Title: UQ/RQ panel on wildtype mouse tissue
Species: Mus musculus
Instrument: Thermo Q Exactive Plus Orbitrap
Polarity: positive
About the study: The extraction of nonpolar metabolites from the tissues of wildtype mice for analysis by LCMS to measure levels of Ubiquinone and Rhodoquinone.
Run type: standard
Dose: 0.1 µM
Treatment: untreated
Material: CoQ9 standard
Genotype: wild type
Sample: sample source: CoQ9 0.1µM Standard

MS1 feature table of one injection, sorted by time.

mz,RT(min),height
703.5,9.25,1.6e4
845.6,9.25,1.1e4
682.8,9.25,8.5e3
610.6,9.26,2.4e4
857.7,9.26,2.1e4
638.6,9.26,1.8e4
646.8,9.26,1.5e4
774.6,9.26,1.9e4
633.5,9.26,1.5e4
877.7,9.26,9.3e3
628.5,9.26,2.0e4
840.7,9.26,1.4e4
692.5,9.26,1.0e4
656.5,9.26,8.4e3
943.7,9.27,2.0e4
697.6,9.27,1.3e4
771.6,9.27,1.2e4
717.5,9.27,1.1e4
757.6,9.27,1.1e4
646.6,9.27,1.7e4
657.5,9.27,1.4e4
843.7,9.27,1.2e4
662.7,9.27,1.2e4
698.7,9.27,1.1e4
648.8,9.27,1.0e4
610.6,9.27,2.0e4
638.6,9.27,1.7e4
641.3,9.27,1.6e4
877.7,9.27,1.4e4
790.6,9.27,9.6e3
817.6,9.27,9.3e3
627.5,9.27,8.3e3
620.4,9.28,4.3e4
692.5,9.28,9.1e3
659.5,9.28,1.2e4
661.5,9.28,1.2e4
943.7,9.29,1.9e4
642.5,9.29,1.6e4
840.7,9.29,1.5e4
843.7,9.29,1.3e4
697.6,9.29,1.0e4
829.6,9.29,1.2e4
704.5,9.29,9.7e3
731.6,9.29,8.2e3
888.7,9.30,1.4e4
714.7,9.30,1.3e4
771.6,9.30,1.2e4
698.8,9.30,1.0e4
958.7,9.30,9.6e3
610.2,9.30,8.7e3
638.6,9.30,1.5e4
757.6,9.30,1.1e4
611.6,9.30,9.9e3
667.4,9.30,9.2e3
843.7,9.30,1.4e4
659.5,9.30,1.2e4
657.5,9.31,1.7e4
684.4,9.31,1.1e4
971.7,9.31,1.0e4
807.6,9.31,8.8e3
798.6,9.31,9.7e3
878.7,9.31,9.1e3
696.7,9.31,2.1e4
824.6,9.31,9.2e3
638.6,9.32,1.7e4
656.5,9.32,8.9e3
794.6,9.32,8.3e3
628.5,9.32,2.3e4
757.6,9.32,1.2e4
782.6,9.32,8.8e3
610.6,9.32,2.3e4
696.7,9.32,1.9e4
888.7,9.32,1.4e4
879.7,9.33,1.1e4
798.7,9.33,8.3e3
618.6,9.33,8.2e3
877.7,9.33,1.1e4
873.7,9.33,1.0e4
771.6,9.33,9.7e3
853.7,9.33,9.5e3
857.7,9.33,2.2e4
682.8,9.34,1.3e4
662.7,9.34,1.2e4
843.7,9.34,1.3e4
968.7,9.34,8.2e3
628.5,9.34,2.2e4
610.6,9.34,2.0e4
657.5,9.34,1.4e4
746.7,9.34,1.0e4
661.5,9.34,1.1e4
698.8,9.35,1.1e4
771.6,9.35,1.4e4
888.7,9.35,1.2e4
643.5,9.35,9.4e3
613.6,9.35,2.7e4
863.7,9.35,2.6e4
638.6,9.35,1.6e4
601.5,9.35,1.2e4
731.5,9.35,1.1e4
765.5,9.35,9.3e3
874.8,9.35,8.6e3
790.6,9.35,8.5e3
668.6,9.36,2.8e4
696.6,9.36,2.0e4
900.8,9.36,1.1e4
798.7,9.36,8.8e3
903.7,9.36,2.1e4
757.6,9.36,1.2e4
611.6,9.36,1.2e4
782.7,9.36,1.1e4
962.7,9.36,1.1e4
853.7,9.36,9.9e3
975.8,9.36,9.5e3
875.6,9.36,8.2e3
614.8,9.37,1.8e4
888.8,9.37,1.4e4
698.8,9.37,1.3e4
877.7,9.37,1.2e4
662.7,9.37,1.2e4
829.6,9.37,1.1e4
682.8,9.37,8.5e3
857.7,9.37,2.1e4
610.6,9.37,2.0e4
714.7,9.37,1.5e4
959.7,9.37,1.4e4
771.6,9.37,1.3e4
956.7,9.37,8.7e3
689.5,9.37,8.7e3
843.7,9.38,1.3e4
684.4,9.38,9.3e3
704.5,9.38,8.5e3
696.6,9.38,2.2e4
659.5,9.38,1.3e4
771.6,9.38,1.3e4
757.6,9.38,1.1e4
682.8,9.38,9.8e3
773.6,9.38,1.5e4
878.7,9.38,8.4e3
750.8,9.39,9.9e3
656.5,9.39,8.8e3
604.6,9.39,1.5e4
789.9,9.39,9.0e3
646.8,9.39,1.3e4
682.8,9.39,9.6e3
628.5,9.39,2.0e4
888.7,9.40,1.4e4
857.7,9.40,2.3e4
687.4,9.40,2.0e4
657.5,9.40,1.7e4
829.6,9.40,1.4e4
662.7,9.40,1.3e4
698.8,9.40,1.2e4
682.8,9.40,8.9e3
606.4,9.40,1.0e4
643.5,9.40,8.9e3
696.6,9.40,2.0e4
780.6,9.40,9.0e3
875.6,9.41,9.6e3
668.6,9.41,2.7e4
610.6,9.41,2.3e4
815.6,9.41,1.3e4
757.6,9.41,1.2e4
618.6,9.41,9.4e3
667.4,9.41,9.1e3
682.8,9.41,8.4e3
697.6,9.42,1.0e4
646.8,9.42,1.5e4
817.5,9.42,8.3e3
629.5,9.42,1.9e4
843.7,9.42,1.4e4
698.8,9.42,1.2e4
662.5,9.42,8.6e3
853.7,9.42,8.5e3
601.5,9.42,1.2e4
857.6,9.43,2.1e4
641.4,9.43,1.2e4
771.6,9.43,1.1e4
682.8,9.43,1.0e4
657.5,9.43,1.1e4
874.8,9.43,8.5e3
668.6,9.44,2.6e4
610.2,9.44,8.5e3
659.5,9.44,1.2e4
879.8,9.44,1.3e4
773.6,9.45,1.6e4
829.6,9.45,1.2e4
777.6,9.45,1.2e4
877.7,9.45,1.1e4
757.6,9.45,1.0e4
857.7,9.45,2.6e4
787.6,9.45,2.4e4
943.7,9.45,2.3e4
641.4,9.45,1.7e4
771.6,9.45,1.3e4
743.5,9.45,1.1e4
698.8,9.45,1.0e4
662.7,9.45,9.4e3
964.7,9.45,9.2e3
656.5,9.45,9.2e3
643.5,9.45,8.5e3
628.5,9.45,2.1e4
658.5,9.45,1.8e4
900.7,9.45,1.4e4
843.7,9.45,1.3e4
782.7,9.45,8.8e3
689.5,9.45,8.8e3
696.6,9.45,2.5e4
642.5,9.45,1.5e4
834.6,9.45,9.5e3
668.6,9.46,2.5e4
785.6,9.46,2.4e4
659.5,9.46,1.6e4
629.5,9.46,1.6e4
661.5,9.46,9.9e3
600.6,9.46,1.6e4
704.5,9.46,9.8e3
638.6,9.46,1.8e4
657.5,9.46,1.6e4
697.6,9.46,9.2e3
852.7,9.46,8.5e3
670.4,9.46,1.1e4
779.6,9.46,8.9e3
729.4,9.46,8.6e3
684.5,9.46,8.4e3
612.6,9.47,4.3e4
628.5,9.47,1.7e4
668.6,9.47,2.8e4
698.8,9.47,1.1e4
962.7,9.47,1.2e4
888.7,9.47,1.0e4
773.6,9.48,1.7e4
877.7,9.48,1.3e4
843.7,9.48,1.2e4
757.6,9.48,1.1e4
697.6,9.48,1.2e4
661.5,9.48,9.4e3
638.6,9.49,1.7e4
682.8,9.49,8.8e3
843.7,9.49,1.4e4
706.5,9.49,1.0e4
698.7,9.50,9.2e3
842.7,9.50,1.5e4
614.8,9.50,1.3e4
730.7,9.50,1.0e4
771.6,9.50,1.4e4
662.7,9.50,1.0e4
831.6,9.50,9.6e3
704.5,9.50,8.9e3
628.5,9.50,2.0e4
857.7,9.51,2.1e4
646.8,9.51,1.5e4
714.7,9.51,1.3e4
829.6,9.51,1.1e4
899.7,9.51,2.5e4
610.6,9.51,2.1e4
641.3,9.51,1.8e4
877.7,9.51,1.3e4
698.8,9.51,1.3e4
833.6,9.51,1.2e4
697.6,9.51,1.2e4
826.6,9.51,1.1e4
682.8,9.51,1.0e4
844.7,9.51,1.0e4
780.6,9.51,1.0e4
798.7,9.51,9.9e3
968.7,9.51,9.6e3
874.8,9.51,9.1e3
731.6,9.51,8.9e3
618.6,9.51,8.6e3
620.4,9.51,4.2e4
852.7,9.52,8.9e3
668.6,9.52,2.8e4
642.5,9.52,1.5e4
779.6,9.52,9.4e3
738.5,9.53,9.9e3
684.4,9.53,8.9e3
613.6,9.53,2.2e4
628.5,9.53,2.1e4
629.5,9.53,1.7e4
638.6,9.53,1.6e4
888.7,9.53,1.3e4
659.5,9.53,1.1e4
744.6,9.53,1.1e4
656.5,9.53,9.0e3
724.5,9.53,8.7e3
610.6,9.53,2.3e4
773.6,9.53,1.8e4
815.6,9.53,1.1e4
798.6,9.53,1.0e4
628.5,9.53,1.8e4
696.7,9.54,2.1e4
700.6,9.54,8.3e3
839.7,9.54,2.4e4
641.3,9.54,1.5e4
698.8,9.54,1.3e4
682.8,9.54,1.2e4
829.6,9.54,1.0e4
834.7,9.54,9.3e3
848.6,9.54,9.2e3
968.7,9.54,9.0e3
794.6,9.54,8.9e3
857.7,9.54,2.4e4
771.6,9.54,1.5e4
843.7,9.54,1.4e4
832.6,9.54,9.2e3
878.7,9.54,8.4e3
661.5,9.54,1.4e4
689.5,9.55,1.1e4
604.6,9.55,2.2e4
730.7,9.55,1.1e4
641.4,9.55,1.1e4
714.6,9.55,8.7e3
600.5,9.56,1.8e4
704.5,9.56,8.4e3
857.7,9.56,1.9e4
646.8,9.56,1.7e4
662.7,9.56,1.0e4
850.7,9.56,9.6e3
611.5,9.56,9.3e3
698.8,9.56,9.2e3
904.7,9.56,1.3e4
601.5,9.56,1.3e4
717.6,9.56,9.9e3
757.6,9.57,1.1e4
686.4,9.57,3.8e4
857.7,9.57,2.3e4
698.8,9.57,1.5e4
888.7,9.57,1.3e4
874.8,9.57,1.0e4
656.5,9.57,1.0e4
817.6,9.57,9.1e3
970.7,9.57,1.0e4
771.6,9.58,1.4e4
829.6,9.58,1.3e4
662.7,9.58,1.1e4
853.7,9.58,1.1e4
973.7,9.58,9.2e3
633.6,9.58,9.0e3
975.7,9.58,8.7e3
843.7,9.58,1.5e4
877.7,9.58,1.2e4
873.7,9.58,9.4e3
628.5,9.58,2.1e4
765.5,9.58,1.1e4
971.7,9.58,8.2e3
610.6,9.58,2.2e4
638.6,9.58,1.9e4
641.4,9.58,1.6e4
605.5,9.58,1.6e4
659.5,9.58,1.5e4
766.8,9.58,1.2e4
661.5,9.58,1.1e4
807.6,9.58,9.3e3
719.5,9.58,9.2e3
605.6,9.58,9.0e3
780.6,9.59,9.7e3
696.6,9.59,2.3e4
682.8,9.59,1.0e4
628.5,9.59,2.1e4
642.5,9.59,1.5e4
704.5,9.59,8.6e3
743.5,9.59,8.2e3
656.5,9.59,8.3e3
857.7,9.60,1.9e4
879.8,9.60,9.5e3
757.6,9.60,1.2e4
749.5,9.60,1.2e4
771.6,9.60,1.2e4
646.8,9.60,1.4e4
844.7,9.60,9.3e3
629.5,9.60,1.8e4
657.5,9.60,1.4e4
697.6,9.60,9.6e3
943.7,9.61,2.2e4
852.7,9.61,8.3e3
635.5,9.61,1.9e4
656.5,9.61,8.8e3
716.5,9.61,1.3e4
610.2,9.61,8.1e3
696.6,9.61,1.8e4
638.6,9.61,1.7e4
610.6,9.62,2.3e4
605.4,9.62,1.9e4
716.7,9.62,1.2e4
964.7,9.62,9.2e3
846.6,9.62,8.8e3
646.8,9.62,1.7e4
698.8,9.62,1.3e4
689.5,9.62,9.6e3
687.5,9.62,8.7e3
657.5,9.62,1.9e4
862.6,9.62,9.1e3
773.6,9.63,1.8e4
704.5,9.63,1.1e4
828.6,9.63,1.0e4
662.7,9.63,1.0e4
659.5,9.63,1.3e4
851.7,9.63,9.0e3
641.4,9.64,1.5e4
875.6,9.64,8.5e3
